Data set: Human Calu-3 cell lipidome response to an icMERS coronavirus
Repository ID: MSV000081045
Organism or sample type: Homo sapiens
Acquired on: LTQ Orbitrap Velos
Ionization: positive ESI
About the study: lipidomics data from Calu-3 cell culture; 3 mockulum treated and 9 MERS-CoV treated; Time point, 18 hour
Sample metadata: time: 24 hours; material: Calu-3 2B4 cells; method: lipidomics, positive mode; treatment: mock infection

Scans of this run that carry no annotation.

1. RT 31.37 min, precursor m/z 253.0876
1) 236.151(17)
2) 235.175(100)
3) 217.253(12)
4) 211.849(7)
5) 211.044(58)
6) 207.117(6)
7) 197.229(6)
8) 196.163(20)
9) 195.105(57)
10) 193.029(39)
11) 177.005(9)
12) 169.098(10)
13) 155.157(6)
14) 151.071(8)
15) 139.101(7)
16) 138.144(7)
17) 123.160(8)
18) 58.993(34)

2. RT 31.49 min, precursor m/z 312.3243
1) 312.320(100)
2) 295.244(83)
3) 294.203(35)
4) 277.271(47)
5) 276.287(12)
6) 270.129(3)
7) 256.225(6)
8) 253.310(6)
9) 252.124(4)
10) 250.168(3)
11) 228.193(4)
12) 200.228(3)
13) 171.153(3)
14) 151.128(3)
15) 149.129(3)
16) 116.104(3)
17) 111.992(3)
18) 102.127(4)

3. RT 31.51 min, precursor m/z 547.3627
1) 536.424(7)
2) 530.445(45)
3) 529.411(100)
4) 511.025(7)
5) 503.377(6)
6) 493.809(7)
7) 489.461(24)
8) 487.359(18)
9) 485.479(11)
10) 484.519(6)
11) 462.367(8)
12) 458.367(7)
13) 430.354(7)
14) 429.285(6)
15) 415.349(7)
16) 354.401(9)
17) 263.059(11)
18) 164.845(7)

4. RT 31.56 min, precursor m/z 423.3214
1) 414.824(12)
2) 406.403(24)
3) 405.323(100)
4) 387.276(7)
5) 382.206(34)
6) 381.395(10)
7) 369.401(6)
8) 365.087(9)
9) 364.175(4)
10) 363.210(16)
11) 361.304(13)
12) 351.278(12)
13) 349.161(4)
14) 347.332(6)
15) 335.312(5)
16) 333.326(9)
17) 323.216(4)
18) 241.147(4)

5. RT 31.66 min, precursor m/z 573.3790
1) 557.563(16)
2) 556.430(26)
3) 555.519(100)
4) 531.478(14)
5) 530.365(15)
6) 529.366(12)
7) 515.363(84)
8) 513.193(33)
9) 511.614(12)
10) 499.321(13)
11) 495.499(14)
12) 492.027(13)
13) 490.967(13)
14) 488.215(14)
15) 485.334(13)
16) 433.354(12)
17) 379.326(16)
18) 267.247(17)

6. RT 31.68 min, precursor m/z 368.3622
1) 351.307(29)
2) 350.311(100)
3) 340.284(19)
4) 332.337(7)
5) 325.711(3)
6) 324.400(21)
7) 322.387(3)
8) 315.318(4)
9) 311.151(5)
10) 310.216(6)
11) 309.109(12)
12) 308.204(6)
13) 307.364(5)
14) 297.261(24)
15) 286.909(3)
16) 279.210(3)
17) 211.078(3)
18) 194.032(3)

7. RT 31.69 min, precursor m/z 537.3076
1) 537.309(100)
2) 419.850(1)
3) 304.903(1)
4) 282.048(1)
5) 240.099(6)
6) 184.073(9)
7) 181.025(5)
8) 166.062(2)
9) 124.999(4)
10) 105.110(1)
11) 104.107(13)

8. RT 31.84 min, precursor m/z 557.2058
1) 548.230(2)
2) 540.685(3)
3) 539.954(100)
4) 538.635(10)
5) 537.868(2)
6) 521.393(3)
7) 499.391(5)
8) 497.358(6)
9) 472.169(12)
10) 363.136(4)
11) 357.379(16)
12) 340.068(8)
13) 183.148(10)

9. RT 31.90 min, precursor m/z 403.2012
1) 385.263(11)
2) 384.297(2)
3) 348.024(5)
4) 347.101(100)
5) 343.121(2)
6) 329.113(3)
7) 290.960(4)
8) 284.223(2)
9) 283.304(5)

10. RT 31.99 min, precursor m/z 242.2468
1) 225.136(62)
2) 224.052(100)
3) 207.135(12)
4) 200.081(15)
5) 197.100(10)
6) 186.196(7)
7) 185.119(8)
8) 183.033(26)
9) 182.092(38)
10) 179.163(7)
11) 176.132(6)
12) 168.051(6)
13) 158.134(7)
14) 156.002(13)
15) 155.077(11)
16) 142.929(10)
17) 88.105(8)
18) 71.002(7)

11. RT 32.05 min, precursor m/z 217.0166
1) 200.066(3)
2) 198.996(63)
3) 189.144(5)
4) 175.978(8)
5) 174.998(20)
6) 173.040(56)
7) 170.922(2)
8) 161.149(10)
9) 157.962(2)
10) 156.988(100)
11) 155.064(44)
12) 133.063(8)
13) 128.995(6)
14) 115.007(3)
15) 114.102(9)
16) 111.053(3)

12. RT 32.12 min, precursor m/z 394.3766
1) 394.377(71)
2) 378.133(5)
3) 377.394(62)
4) 376.353(100)
5) 366.422(6)
6) 359.317(16)
7) 358.326(10)
8) 353.206(5)
9) 351.434(7)
10) 335.289(16)
11) 334.260(16)
12) 333.355(5)
13) 332.266(11)
14) 307.248(6)
15) 279.073(5)
16) 277.245(5)
17) 236.120(6)
18) 225.203(5)

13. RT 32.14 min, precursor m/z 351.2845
1) 351.288(68)
2) 334.266(14)
3) 333.281(100)
4) 323.325(7)
5) 310.255(5)
6) 309.307(7)
7) 307.068(6)
8) 305.253(7)
9) 291.200(14)
10) 289.284(7)
11) 267.136(7)
12) 263.221(8)
13) 225.197(6)
14) 165.119(5)
15) 151.072(10)
16) 137.114(5)
17) 123.097(7)
18) 109.096(5)

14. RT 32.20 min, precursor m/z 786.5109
1) 769.517(50)
2) 768.583(65)
3) 767.642(17)
4) 751.109(15)
5) 729.585(21)
6) 728.627(18)
7) 727.726(16)
8) 726.708(15)
9) 725.422(12)
10) 710.617(13)
11) 702.508(14)
12) 601.628(29)
13) 592.248(12)
14) 503.315(12)
15) 502.378(16)
16) 501.431(13)
17) 433.368(43)
18) 184.000(100)

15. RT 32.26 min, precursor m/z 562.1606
1) 554.140(7)
2) 545.511(31)
3) 544.480(100)
4) 543.526(44)
5) 532.710(8)
6) 527.564(8)
7) 526.395(21)
8) 504.418(13)
9) 503.345(23)
10) 502.427(49)
11) 501.475(17)
12) 499.463(14)
13) 487.307(7)
14) 475.063(10)
15) 461.346(17)
16) 444.420(11)
17) 362.267(11)
18) 361.384(18)

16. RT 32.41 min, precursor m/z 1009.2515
1) 994.213(41)
2) 992.851(39)
3) 991.865(100)
4) 991.235(64)
5) 987.391(58)
6) 983.875(92)
7) 965.574(82)
8) 951.830(69)
9) 949.471(39)
10) 947.440(59)
11) 943.028(44)
12) 925.483(60)
13) 924.690(94)
14) 924.079(65)
15) 890.016(51)
16) 832.689(47)
17) 683.176(42)
18) 453.294(41)

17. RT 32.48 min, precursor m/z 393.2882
1) 376.348(18)
2) 375.306(66)
3) 335.306(22)
4) 333.252(13)
5) 281.161(100)
6) 280.135(63)
7) 279.249(20)
8) 263.198(20)
9) 168.935(15)
10) 167.988(15)
11) 167.024(15)
12) 150.974(59)
13) 149.972(94)
14) 148.945(82)
15) 115.086(10)
16) 114.020(28)
17) 113.035(34)
18) 72.085(13)

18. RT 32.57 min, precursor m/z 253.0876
1) 235.171(100)
2) 225.242(6)
3) 217.272(19)
4) 211.012(87)
5) 209.149(5)
6) 207.178(6)
7) 196.145(28)
8) 194.999(48)
9) 193.019(55)
10) 175.024(7)
11) 168.855(6)
12) 153.153(6)
13) 151.018(13)
14) 138.065(9)
15) 137.166(6)
16) 135.098(5)
17) 123.102(7)
18) 59.067(25)

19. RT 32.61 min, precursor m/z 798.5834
1) 781.538(25)
2) 780.514(100)
3) 762.167(27)
4) 754.424(59)
5) 739.564(36)
6) 714.264(68)
7) 713.196(39)
8) 711.646(25)
9) 700.671(23)
10) 697.580(54)
11) 696.470(22)
12) 613.640(34)
13) 599.550(28)
14) 592.659(23)
15) 591.604(33)
16) 407.379(42)
17) 221.933(35)
18) 183.988(52)

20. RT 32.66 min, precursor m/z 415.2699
1) 415.271(100)
2) 303.146(15)
3) 302.144(81)
4) 301.140(36)
5) 190.019(7)
6) 189.015(14)
7) 172.008(4)
8) 171.005(7)

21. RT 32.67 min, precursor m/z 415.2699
1) 415.276(100)
2) 397.369(9)
3) 303.109(22)
4) 302.124(73)
5) 301.119(31)

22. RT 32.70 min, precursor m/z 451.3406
1) 434.448(23)
2) 433.386(100)
3) 425.672(5)
4) 416.365(4)
5) 415.418(12)
6) 409.332(6)
7) 407.332(3)
8) 392.308(11)
9) 391.363(22)
10) 378.441(3)
11) 369.183(3)
12) 367.173(6)
13) 365.773(4)
14) 363.371(4)
15) 309.296(4)
16) 279.115(7)
17) 155.051(6)
18) 123.144(4)

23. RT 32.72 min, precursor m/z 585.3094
1) 576.570(12)
2) 568.414(45)
3) 567.317(100)
4) 550.434(10)
5) 549.308(10)
6) 543.488(8)
7) 541.988(11)
8) 540.986(24)
9) 529.454(15)
10) 528.482(16)
11) 527.430(23)
12) 526.269(8)
13) 525.326(33)
14) 500.232(13)
15) 491.510(12)
16) 446.297(8)
17) 413.339(23)
18) 194.986(35)

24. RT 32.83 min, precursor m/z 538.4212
1) 538.421(27)
2) 495.281(14)
3) 478.865(3)
4) 477.270(16)
5) 419.851(8)
6) 360.839(2)
7) 304.903(3)
8) 184.073(27)
9) 167.979(36)
10) 124.999(5)
11) 124.937(3)
12) 104.107(100)

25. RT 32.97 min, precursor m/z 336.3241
1) 336.328(100)
2) 319.323(27)
3) 301.261(10)
4) 280.279(2)
5) 266.265(2)
6) 247.252(1)
7) 240.206(2)
8) 238.254(2)
9) 224.224(2)
10) 212.223(2)
11) 210.087(2)
12) 198.250(1)
13) 196.223(1)
14) 182.124(2)
15) 168.059(1)
16) 154.078(2)
17) 139.961(2)
18) 72.072(2)

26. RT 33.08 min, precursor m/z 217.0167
1) 199.122(63)
2) 194.019(3)
3) 175.956(19)
4) 175.072(6)
5) 173.128(47)
6) 161.189(4)
7) 159.941(2)
8) 158.002(8)
9) 157.117(100)
10) 155.041(40)
11) 147.147(5)
12) 135.059(2)
13) 129.033(8)
14) 115.012(4)
15) 114.027(2)
16) 111.028(2)
17) 105.102(2)

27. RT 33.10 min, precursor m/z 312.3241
1) 295.195(51)
2) 294.333(100)
3) 284.068(6)
4) 277.265(17)
5) 270.246(9)
6) 267.147(5)
7) 257.080(6)
8) 256.212(12)
9) 252.073(10)
10) 234.199(8)
11) 226.918(17)
12) 186.098(8)
13) 171.099(5)
14) 170.177(7)
15) 164.106(5)
16) 155.044(6)
17) 151.151(6)
18) 140.067(7)

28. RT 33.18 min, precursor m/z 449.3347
1) 433.136(5)
2) 432.309(16)
3) 431.400(100)
4) 413.412(11)
5) 405.434(8)
6) 403.411(7)
7) 393.221(5)
8) 391.349(14)
9) 389.345(21)
10) 377.230(4)
11) 375.357(7)
12) 364.747(9)
13) 363.803(8)
14) 307.145(4)
15) 291.231(8)
16) 289.204(7)
17) 237.235(4)
18) 151.066(6)

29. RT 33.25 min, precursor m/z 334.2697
1) 294.317(53)
2) 230.161(47)
3) 175.959(53)
4) 170.922(57)
5) 128.953(100)
6) 125.901(56)

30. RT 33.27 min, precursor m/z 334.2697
1) 317.234(63)
2) 316.237(100)
3) 308.791(10)
4) 305.257(16)
5) 289.719(26)
6) 276.328(15)
7) 275.181(9)
8) 267.135(17)
9) 260.257(14)
10) 259.299(13)
11) 255.943(12)
12) 253.240(11)
13) 250.105(13)
14) 247.920(13)
15) 196.211(10)
16) 187.961(14)
17) 160.117(9)
18) 109.056(17)

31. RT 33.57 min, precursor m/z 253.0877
1) 239.918(38)
2) 236.200(27)
3) 235.168(13)
4) 229.923(32)
5) 211.031(22)
6) 196.169(85)
7) 195.035(20)
8) 193.002(12)
9) 178.159(19)
10) 171.136(10)
11) 168.983(100)
12) 165.814(8)
13) 150.955(19)
14) 138.127(18)
15) 132.963(22)
16) 116.968(29)
17) 108.926(46)

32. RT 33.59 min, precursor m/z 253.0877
1) 236.155(13)
2) 235.139(100)
3) 225.147(7)
4) 217.136(19)
5) 211.003(84)
6) 207.245(15)
7) 197.087(6)
8) 196.221(14)
9) 195.087(63)
10) 194.134(7)
11) 192.966(50)
12) 179.116(8)
13) 177.013(7)
14) 175.084(7)
15) 168.995(6)
16) 165.122(6)
17) 138.159(7)
18) 111.052(5)

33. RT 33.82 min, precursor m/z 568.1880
1) 551.393(13)
2) 550.584(13)
3) 549.654(13)
4) 532.650(5)
5) 525.256(3)
6) 523.954(6)
7) 519.119(100)
8) 518.373(12)
9) 511.461(3)
10) 510.486(5)
11) 509.455(7)
12) 508.411(8)
13) 507.457(7)
14) 486.578(3)
15) 484.035(4)
16) 481.427(3)
17) 371.117(45)
18) 355.090(5)

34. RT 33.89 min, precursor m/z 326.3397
1) 309.305(73)
2) 308.231(100)
3) 291.360(18)
4) 290.264(70)
5) 280.261(10)
6) 268.157(9)
7) 267.073(28)
8) 265.996(17)
9) 254.087(6)
10) 250.987(52)
11) 242.219(8)
12) 207.079(7)
13) 174.968(10)
14) 150.120(7)
15) 136.147(8)
16) 134.974(9)
17) 124.102(6)
18) 80.980(6)

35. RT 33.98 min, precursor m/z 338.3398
1) 338.335(100)
2) 321.378(16)
3) 320.319(13)
4) 282.240(36)
5) 279.139(2)
6) 278.110(5)
7) 268.174(2)
8) 265.253(6)
9) 257.183(5)
10) 256.269(68)
11) 254.164(4)
12) 247.274(2)
13) 240.277(1)
14) 198.186(2)
15) 184.066(2)
16) 177.196(1)
17) 142.123(1)
18) 114.105(2)

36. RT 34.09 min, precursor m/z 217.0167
1) 200.022(2)
2) 199.089(67)
3) 189.219(4)
4) 181.116(4)
5) 175.966(38)
6) 175.051(25)
7) 172.997(56)
8) 161.033(7)
9) 157.974(4)
10) 157.001(100)
11) 156.136(8)
12) 155.075(67)
13) 147.011(4)
14) 142.959(3)
15) 139.147(3)
16) 115.071(5)
17) 114.060(3)
18) 110.938(9)

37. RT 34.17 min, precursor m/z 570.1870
1) 561.797(7)
2) 553.473(38)
3) 552.510(38)
4) 551.465(12)
5) 534.578(7)
6) 521.105(100)
7) 512.528(8)
8) 511.500(4)
9) 510.670(8)
10) 509.594(5)
11) 485.241(11)
12) 465.420(7)
13) 455.229(4)
14) 452.525(4)
15) 373.157(24)
16) 372.289(4)
17) 371.206(14)
18) 318.291(6)

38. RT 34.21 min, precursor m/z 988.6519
1) 841.500(10)
2) 713.447(97)
3) 641.390(3)
4) 601.434(3)
5) 513.324(100)
6) 401.186(10)
7) 313.198(72)
8) 255.060(6)

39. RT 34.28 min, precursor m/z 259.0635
1) 242.110(100)
2) 241.044(94)
3) 231.294(29)
4) 217.188(30)
5) 213.183(16)
6) 203.155(16)
7) 200.084(19)
8) 199.107(29)
9) 197.118(13)
10) 185.158(45)
11) 176.963(45)
12) 175.129(25)
13) 163.068(11)
14) 156.920(58)
15) 147.101(34)
16) 135.148(26)
17) 128.979(27)
18) 123.112(16)

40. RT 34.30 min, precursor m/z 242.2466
1) 225.149(53)
2) 224.105(100)
3) 207.048(6)
4) 206.174(11)
5) 200.997(11)
6) 187.171(9)
7) 186.003(7)
8) 185.062(6)
9) 184.115(19)
10) 183.064(29)
11) 182.036(21)
12) 168.089(7)
13) 137.077(10)
14) 133.075(8)
15) 130.032(8)
16) 115.088(10)
17) 114.081(7)
18) 102.012(8)

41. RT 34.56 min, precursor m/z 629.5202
1) 629.519(100)
2) 614.497(2)
3) 557.473(1)
4) 556.464(1)
5) 543.460(8)
6) 517.395(35)
7) 487.397(2)
8) 475.397(8)
9) 461.333(3)
10) 452.974(2)
11) 431.335(18)
12) 363.272(1)
13) 350.871(1)

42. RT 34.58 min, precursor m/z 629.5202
1) 544.608(3)
2) 543.493(17)
3) 518.468(16)
4) 517.483(100)
5) 500.520(2)
6) 487.487(10)
7) 476.449(3)
8) 475.472(7)
9) 461.398(5)
10) 432.396(3)
11) 431.425(22)
12) 364.330(4)

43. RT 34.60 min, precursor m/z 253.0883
1) 236.243(14)
2) 235.144(100)
3) 225.082(5)
4) 217.202(14)
5) 210.969(66)
6) 207.159(10)
7) 197.061(6)
8) 196.215(18)
9) 195.074(51)
10) 192.908(52)
11) 191.085(3)
12) 175.100(3)
13) 168.945(10)
14) 151.075(3)
15) 138.159(7)
16) 128.996(3)
17) 123.055(3)
18) 59.035(14)

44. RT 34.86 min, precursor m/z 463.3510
1) 445.408(58)
2) 383.685(37)
3) 379.277(35)
4) 281.923(36)
5) 218.792(26)
6) 164.920(38)
7) 128.953(100)
8) 109.100(29)
9) 106.058(30)

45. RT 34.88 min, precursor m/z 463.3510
1) 446.250(49)
2) 445.379(100)
3) 444.419(8)
4) 427.424(9)
5) 421.339(6)
6) 417.514(7)
7) 407.476(7)
8) 405.352(17)
9) 404.326(7)
10) 403.417(18)
11) 391.284(7)
12) 389.304(8)
13) 378.996(6)
14) 376.307(6)
15) 375.363(9)
16) 363.396(6)
17) 361.360(7)
18) 336.245(6)

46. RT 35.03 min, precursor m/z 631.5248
1) 631.526(100)
2) 558.475(1)
3) 545.466(6)
4) 544.463(3)
5) 519.401(21)
6) 518.399(17)
7) 517.396(2)
8) 489.403(2)
9) 477.404(9)
10) 476.400(13)
11) 475.398(4)
12) 462.337(2)
13) 454.971(2)
14) 433.341(10)
15) 432.338(13)
16) 431.335(5)
17) 364.276(2)
18) 363.271(1)

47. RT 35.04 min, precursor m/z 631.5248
1) 616.520(3)
2) 545.539(18)
3) 544.526(10)
4) 520.474(5)
5) 519.488(100)
6) 518.478(74)
7) 517.478(13)
8) 489.458(6)
9) 488.484(5)
10) 477.494(7)
11) 476.478(12)
12) 475.568(4)
13) 463.401(3)
14) 462.518(5)
15) 433.398(17)
16) 432.406(22)
17) 431.384(7)
18) 364.318(3)

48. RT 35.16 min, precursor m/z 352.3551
1) 335.375(8)
2) 334.350(57)
3) 316.226(8)
4) 292.208(9)
5) 282.282(29)
6) 268.259(36)
7) 265.294(11)
8) 247.244(43)
9) 240.218(25)
10) 226.230(23)
11) 212.237(19)
12) 198.120(26)
13) 184.193(35)
14) 170.059(21)
15) 156.079(10)
16) 149.122(7)
17) 123.063(8)
18) 88.116(100)

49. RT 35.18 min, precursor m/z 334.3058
1) 317.356(13)
2) 316.238(100)
3) 292.208(14)
4) 288.117(13)
5) 277.196(12)
6) 276.157(12)
7) 275.077(15)
8) 274.150(30)
9) 249.315(29)
10) 240.229(15)
11) 236.247(8)
12) 228.941(11)
13) 224.181(10)
14) 222.179(8)
15) 215.182(12)
16) 190.120(10)
17) 169.018(12)
18) 163.976(8)

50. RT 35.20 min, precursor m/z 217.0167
1) 199.053(97)
2) 189.134(5)
3) 187.203(12)
4) 185.114(4)
5) 175.914(11)
6) 175.035(27)
7) 174.131(5)
8) 173.058(69)
9) 161.143(9)
10) 157.847(13)
11) 157.007(100)
12) 155.066(69)
13) 149.954(6)
14) 147.106(8)
15) 129.057(10)
16) 115.062(11)
17) 111.031(9)
18) 83.032(6)

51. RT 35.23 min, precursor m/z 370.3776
1) 353.042(4)
2) 352.356(22)
3) 329.006(11)
4) 323.329(2)
5) 310.996(7)
6) 268.949(7)
7) 195.036(100)
8) 159.014(2)
9) 128.953(3)
10) 116.967(12)
11) 109.101(2)
12) 95.085(2)

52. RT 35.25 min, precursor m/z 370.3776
1) 355.150(47)
2) 353.195(19)
3) 352.349(100)
4) 335.394(7)
5) 334.333(14)
6) 328.979(53)
7) 326.722(5)
8) 323.387(12)
9) 312.140(3)
10) 310.990(4)
11) 310.258(4)
12) 294.998(7)
13) 286.239(4)
14) 284.949(5)
15) 239.095(4)
16) 194.988(14)
17) 123.988(3)
18) 123.067(4)

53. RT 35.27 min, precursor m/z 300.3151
1) 283.301(62)
2) 282.308(100)
3) 274.904(12)
4) 272.212(11)
5) 270.325(7)
6) 257.261(13)
7) 253.200(8)
8) 244.230(24)
9) 243.009(10)
10) 242.061(7)
11) 241.151(16)
12) 236.265(6)
13) 216.214(12)
14) 215.204(6)
15) 214.052(8)
16) 192.171(7)
17) 145.014(10)
18) 84.095(7)

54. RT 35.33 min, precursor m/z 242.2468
1) 225.125(66)
2) 224.148(100)
3) 211.953(5)
4) 208.192(8)
5) 206.240(17)
6) 201.014(14)
7) 200.006(24)
8) 196.234(14)
9) 195.113(5)
10) 189.225(7)
11) 184.151(15)
12) 182.079(35)
13) 181.076(6)
14) 171.202(10)
15) 169.064(12)
16) 166.994(13)
17) 129.064(6)
18) 116.087(7)

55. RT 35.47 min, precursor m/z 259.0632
1) 259.064(100)
2) 255.800(2)
3) 255.204(2)
4) 229.238(2)
5) 226.824(2)
6) 217.017(8)
7) 211.152(2)
8) 191.039(2)
9) 171.164(2)
10) 156.960(5)
11) 114.913(7)

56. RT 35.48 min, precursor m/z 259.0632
1) 242.252(24)
2) 241.239(100)
3) 240.223(3)
4) 217.089(50)
5) 215.244(10)
6) 212.246(3)
7) 203.259(10)
8) 200.905(16)
9) 199.150(23)
10) 185.127(15)
11) 175.150(6)
12) 173.959(5)
13) 173.173(5)
14) 171.166(10)
15) 146.935(7)
16) 145.033(4)
17) 95.117(6)
18) 58.058(4)

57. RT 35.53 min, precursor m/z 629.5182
1) 629.519(100)
2) 614.499(2)
3) 557.477(1)
4) 556.468(1)
5) 543.460(8)
6) 517.396(36)
7) 500.401(1)
8) 487.397(3)
9) 475.397(8)
10) 461.333(3)
11) 452.975(3)
12) 431.335(19)
13) 364.278(1)
14) 363.273(2)
15) 284.265(1)
16) 283.262(1)

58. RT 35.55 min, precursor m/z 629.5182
1) 612.514(2)
2) 599.500(2)
3) 544.490(4)
4) 543.447(14)
5) 518.383(17)
6) 517.391(100)
7) 487.422(9)
8) 476.514(3)
9) 475.427(7)
10) 461.410(7)
11) 432.376(3)
12) 431.337(24)
13) 364.226(4)

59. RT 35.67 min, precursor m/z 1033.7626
1) 1015.824(100)
2) 1002.684(44)
3) 998.958(26)
4) 997.987(68)
5) 996.747(22)
6) 991.558(47)
7) 990.063(38)
8) 976.548(20)
9) 975.632(49)
10) 973.847(60)
11) 949.638(52)
12) 948.861(47)
13) 932.376(24)
14) 915.530(29)
15) 913.728(47)
16) 894.837(20)
17) 887.733(29)
18) 846.550(22)

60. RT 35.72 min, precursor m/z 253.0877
1) 236.184(14)
2) 235.153(100)
3) 225.226(5)
4) 217.165(13)
5) 210.994(62)
6) 207.188(10)
7) 197.241(6)
8) 196.152(17)
9) 194.987(66)
10) 192.982(41)
11) 176.994(8)
12) 175.087(6)
13) 168.976(5)
14) 165.163(5)
15) 151.121(5)
16) 139.068(5)
17) 138.109(9)
18) 59.019(19)

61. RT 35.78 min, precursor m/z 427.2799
1) 410.379(23)
2) 409.387(100)
3) 400.972(5)
4) 371.440(12)
5) 368.652(5)
6) 367.247(15)
7) 353.346(8)
8) 345.104(5)
9) 343.023(7)
10) 329.296(9)
11) 315.359(22)
12) 287.295(33)
13) 269.184(74)
14) 267.296(10)
15) 255.262(6)
16) 185.074(10)
17) 129.037(8)
18) 110.993(5)

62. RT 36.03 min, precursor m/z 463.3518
1) 423.656(18)
2) 400.132(19)
3) 393.987(17)
4) 319.909(16)
5) 274.940(18)
6) 155.010(100)
7) 128.953(37)
8) 123.115(22)
9) 109.101(30)
10) 98.984(30)
11) 95.894(15)

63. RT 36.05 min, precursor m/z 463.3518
1) 447.057(5)
2) 446.182(42)
3) 445.333(100)
4) 427.514(13)
5) 421.346(5)
6) 419.320(8)
7) 405.015(12)
8) 403.399(24)
9) 378.986(8)
10) 375.362(4)
11) 374.247(6)
12) 361.289(5)
13) 347.127(5)
14) 333.243(6)
15) 305.129(6)
16) 211.099(5)
17) 155.000(11)
18) 123.021(5)

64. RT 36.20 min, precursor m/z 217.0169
1) 200.067(7)
2) 199.025(67)
3) 189.207(9)
4) 182.095(4)
5) 176.085(15)
6) 175.041(12)
7) 173.027(100)
8) 161.103(4)
9) 157.982(21)
10) 157.010(92)
11) 155.950(4)
12) 155.014(60)
13) 132.913(5)
14) 128.995(5)
15) 119.046(5)
16) 114.151(5)
17) 113.041(3)
18) 111.020(7)

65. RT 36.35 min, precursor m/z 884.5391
1) 867.779(30)
2) 866.967(77)
3) 848.406(27)
4) 841.336(49)
5) 840.335(32)
6) 826.820(37)
7) 825.826(26)
8) 824.649(67)
9) 814.113(26)
10) 799.740(61)
11) 798.733(33)
12) 797.510(100)
13) 764.235(25)
14) 744.326(31)
15) 690.136(26)
16) 685.785(27)
17) 527.448(25)
18) 506.463(23)

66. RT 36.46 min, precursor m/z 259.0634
1) 242.118(36)
2) 241.202(94)
3) 240.180(18)
4) 231.228(17)
5) 217.108(37)
6) 213.095(29)
7) 203.167(55)
8) 201.037(24)
9) 200.089(11)
10) 199.092(100)
11) 189.101(31)
12) 186.055(13)
13) 185.165(32)
14) 160.904(10)
15) 156.908(27)
16) 136.870(14)
17) 128.994(15)
18) 107.086(11)

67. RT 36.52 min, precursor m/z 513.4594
1) 513.465(100)
2) 505.017(1)
3) 496.497(5)
4) 495.412(10)
5) 477.469(1)
6) 475.474(1)
7) 469.822(2)
8) 458.315(5)
9) 455.687(2)
10) 454.909(4)
11) 453.354(3)
12) 439.314(1)
13) 428.768(1)
14) 427.921(1)
15) 393.424(1)
16) 381.390(1)
17) 341.288(1)
18) 255.145(1)

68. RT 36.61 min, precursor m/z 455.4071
1) 438.537(16)
2) 437.970(15)
3) 388.167(18)
4) 352.866(22)
5) 310.788(17)
6) 219.939(16)
7) 205.176(20)
8) 182.890(16)
9) 180.863(20)
10) 128.953(100)
11) 112.083(20)

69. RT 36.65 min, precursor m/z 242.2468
1) 225.119(100)
2) 224.225(90)
3) 207.204(26)
4) 200.210(12)
5) 197.096(5)
6) 189.195(7)
7) 184.157(15)
8) 183.082(21)
9) 182.102(47)
10) 180.116(5)
11) 157.943(8)
12) 137.160(7)
13) 128.173(8)
14) 123.981(7)
15) 122.917(8)
16) 112.096(8)
17) 102.123(15)
18) 89.072(5)

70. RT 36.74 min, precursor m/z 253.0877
1) 239.918(22)
2) 236.199(19)
3) 235.166(20)
4) 229.923(25)
5) 211.029(19)
6) 196.169(75)
7) 195.035(22)
8) 193.000(11)
9) 178.160(10)
10) 168.984(100)
11) 150.957(10)
12) 139.112(9)
13) 138.128(11)
14) 132.962(16)
15) 123.116(9)
16) 116.967(31)
17) 108.926(34)
18) 95.085(9)

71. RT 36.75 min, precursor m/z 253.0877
1) 236.131(18)
2) 235.124(100)
3) 217.215(11)
4) 211.027(63)
5) 207.217(6)
6) 197.042(7)
7) 196.006(15)
8) 195.012(48)
9) 192.988(44)
10) 179.194(8)
11) 178.218(6)
12) 168.943(7)
13) 151.113(5)
14) 138.114(11)
15) 137.108(6)
16) 123.119(8)
17) 111.074(6)
18) 95.103(6)

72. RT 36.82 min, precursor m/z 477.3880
1) 469.124(7)
2) 460.464(55)
3) 459.450(100)
4) 442.380(8)
5) 441.496(6)
6) 435.133(10)
7) 434.094(5)
8) 433.099(11)
9) 431.462(7)
10) 421.443(10)
11) 419.670(11)
12) 418.476(10)
13) 417.432(10)
14) 392.857(7)
15) 389.377(5)
16) 289.259(5)
17) 249.242(8)
18) 123.098(7)

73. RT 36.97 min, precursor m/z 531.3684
1) 514.507(10)
2) 513.431(100)
3) 505.060(13)
4) 496.437(20)
5) 495.476(10)
6) 488.403(23)
7) 487.508(17)
8) 486.744(14)
9) 485.465(10)
10) 473.369(42)
11) 471.448(16)
12) 469.424(11)
13) 467.359(11)
14) 457.201(10)
15) 449.368(11)
16) 447.077(21)
17) 445.953(18)
18) 405.471(16)

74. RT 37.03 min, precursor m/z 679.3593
1) 670.819(27)
2) 662.584(80)
3) 661.506(100)
4) 660.634(23)
5) 644.495(13)
6) 643.472(15)
7) 635.340(16)
8) 623.462(10)
9) 621.161(28)
10) 619.644(15)
11) 616.609(10)
12) 594.826(11)
13) 593.928(31)
14) 589.637(10)
15) 491.325(13)
16) 377.432(9)
17) 323.288(10)
18) 184.041(11)
